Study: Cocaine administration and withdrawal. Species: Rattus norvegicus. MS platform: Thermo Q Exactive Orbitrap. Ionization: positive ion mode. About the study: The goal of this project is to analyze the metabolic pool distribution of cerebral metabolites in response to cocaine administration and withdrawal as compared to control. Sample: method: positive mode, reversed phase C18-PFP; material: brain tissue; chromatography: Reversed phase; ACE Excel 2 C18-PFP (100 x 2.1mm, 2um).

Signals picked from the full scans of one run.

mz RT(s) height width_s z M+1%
710.6 341 3.6e4 4 - -
192.2 341 3.1e4 19 - -
911.5 341 2.8e4 12 - -
612.7 341 2.8e4 6 - -
306.3 341 2.7e4 6 - -
688.6 341 2.6e4 8 - -
327.3 341 8.3e4 2 1 35
361.2 341 7.8e4 2 1 30
359.3 341 4.1e4 2 - -
664.6 341 3.6e4 5 - -
363.2 341 3.4e4 4 - -
723.6 341 3.1e4 5 - -
662.8 341 2.9e4 2 - -
696.2 341 2.4e4 3 - -
887.5 342 4.2e4 15 - -
463.4 342 2.5e4 16 - -
358.2 343 3.7e4 4 - -
604.5 343 3.5e4 13 - -
639.6 343 3.4e4 10 - -
907.7 343 3.3e4 7 - -
614.4 343 3.1e4 7 - -
693.2 343 3.0e4 14 1 64
471.4 343 2.7e4 13 - -
724.0 343 2.5e4 4 - -
862.4 343 2.5e4 13 - -
167.1 343 1.0e5 18 - -
357.2 343 9.1e4 2 - -
339.3 343 6.7e4 3 - -
95.7 343 4.6e4 9 - -
865.1 343 4.0e4 6 1 72
733.4 343 3.7e4 3 - -
383.4 343 3.0e4 7 - -
129.2 343 2.9e4 17 - -
531.3 343 2.6e4 7 1 56
853.7 343 2.6e4 10 - -
892.4 343 2.5e4 8 - -
863.1 343 2.4e4 4 - -
353.3 343 8.8e4 2 - -
904.1 343 7.0e4 4 - -
527.5 343 5.8e4 10 - -
